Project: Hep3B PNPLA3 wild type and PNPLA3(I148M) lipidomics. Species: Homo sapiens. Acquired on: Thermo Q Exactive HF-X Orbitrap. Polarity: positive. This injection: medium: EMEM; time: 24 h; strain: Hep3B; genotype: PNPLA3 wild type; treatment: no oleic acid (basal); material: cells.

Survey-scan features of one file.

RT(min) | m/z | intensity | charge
10.07 | 788.5466 | 3.6e6 | 1
10.07 | 787.9861 | 3.2e6 | -
10.07 | 1582.0821 | 3.1e6 | 1
10.07 | 780.9677 | 2.2e6 | -
10.07 | 715.5741 | 2.0e6 | 1
10.07 | 1511.0867 | 1.8e6 | -
10.07 | 1193.3139 | 1.4e6 | -
10.07 | 785.5653 | 9.0e5 | -
10.07 | 302.7943 | 7.2e5 | -
10.08 | 836.5453 | 3.3e6 | 1
10.08 | 1181.8168 | 2.4e6 | 1
10.08 | 1192.8078 | 2.2e6 | -
10.08 | 803.0370 | 2.1e6 | -
10.08 | 1551.0653 | 1.4e6 | 1
10.08 | 870.5235 | 1.3e6 | -
10.08 | 864.5085 | 1.1e6 | -
10.08 | 781.1406 | 8.6e5 | -
10.10 | 819.5123 | 2.8e6 | 1
10.10 | 1498.0861 | 2.3e6 | 1
10.10 | 791.5438 | 2.3e6 | -
10.10 | 799.5281 | 1.7e6 | 2
10.10 | 1589.1258 | 1.1e6 | -
10.10 | 1577.0791 | 9.2e5 | -
10.11 | 774.2142 | 6.7e6 | -
10.11 | 775.2048 | 3.1e6 | -
10.11 | 1510.0829 | 1.9e6 | -
10.11 | 1006.6687 | 1.3e6 | -
10.11 | 810.5731 | 1.2e6 | -
10.11 | 1512.0899 | 1.2e6 | -
10.11 | 781.1601 | 1.1e6 | -
10.13 | 814.5599 | 3.0e6 | -
10.13 | 1041.7029 | 2.7e6 | 1
10.13 | 780.9488 | 2.2e6 | 1
10.13 | 1046.6586 | 2.1e6 | -
10.13 | 1540.0516 | 2.0e6 | 1
10.13 | 520.5083 | 1.8e6 | -
10.13 | 409.7537 | 1.6e6 | -
10.13 | 799.9145 | 1.2e6 | -
10.13 | 789.0003 | 1.1e6 | -
10.14 | 214.4066 | 2.2e6 | -
10.14 | 302.7897 | 1.0e6 | -
10.16 | 1586.1160 | 5.0e6 | 1
10.16 | 723.5153 | 1.4e6 | -
10.16 | 813.3069 | 1.2e6 | -
10.16 | 524.5038 | 8.6e5 | -
10.17 | 828.5512 | 6.3e6 | 1
10.17 | 815.5641 | 1.2e6 | -
10.17 | 914.5747 | 9.8e5 | -
10.17 | 637.5210 | 8.6e5 | -
10.17 | 844.5267 | 8.1e5 | -
10.17 | 890.5770 | 7.4e5 | -
10.17 | 201.6389 | 6.3e5 | -
10.18 | 731.5802 | 8.3e5 | -
10.18 | 201.6434 | 6.2e5 | -
10.22 | 570.5471 | 2.9e6 | 1
10.22 | 786.5282 | 2.4e6 | -
10.22 | 744.4098 | 2.0e6 | -
10.22 | 732.6733 | 1.9e6 | -
10.22 | 1456.0393 | 1.7e6 | 1
10.22 | 1468.0408 | 1.3e6 | 1
10.22 | 845.5302 | 9.6e5 | -
10.22 | 1568.0699 | 8.0e5 | -
10.22 | 389.3048 | 5.5e5 | -
10.23 | 840.5759 | 6.2e6 | 1
10.23 | 760.4861 | 4.9e6 | 1
10.23 | 385.2736 | 3.1e6 | 1
10.23 | 823.5479 | 2.3e6 | 1
10.23 | 1494.0554 | 2.2e6 | 1
10.23 | 847.6012 | 2.1e6 | 1
10.23 | 664.5265 | 2.1e6 | -
10.23 | 1487.0298 | 1.9e6 | 1
10.23 | 884.6079 | 1.2e6 | -
10.23 | 367.3208 | 1.1e6 | -
10.23 | 752.5608 | 9.8e5 | -
10.23 | 282.2787 | 5.3e5 | -
10.24 | 1544.0698 | 5.9e6 | 1
10.24 | 341.3050 | 3.0e6 | 1
10.24 | 780.4454 | 1.5e6 | -
10.26 | 676.4911 | 1.9e6 | -
10.26 | 1516.0446 | 7.1e5 | -
10.27 | 747.5178 | 8.3e5 | -
10.27 | 685.6586 | 7.8e5 | -
10.29 | 1546.0788 | 3.3e6 | -
10.29 | 866.5897 | 1.8e6 | 1
10.29 | 1482.0522 | 1.8e6 | -
10.29 | 665.5313 | 1.1e6 | -
10.29 | 772.5140 | 8.2e5 | -
10.29 | 812.5334 | 6.2e5 | -
10.30 | 1570.0842 | 2.0e6 | 1
10.30 | 688.4911 | 1.4e6 | 1
10.30 | 1522.0730 | 1.4e6 | -
10.30 | 748.5486 | 9.5e5 | -
10.30 | 384.3258 | 7.6e5 | -
10.30 | 689.5265 | 5.7e5 | -
10.32 | 749.5324 | 7.0e6 | 1
10.32 | 786.5013 | 6.3e6 | 1
10.32 | 861.5478 | 4.4e6 | 1
10.32 | 1513.0435 | 2.0e6 | 1
10.32 | 669.6208 | 1.3e6 | -
10.32 | 563.5033 | 1.2e6 | -
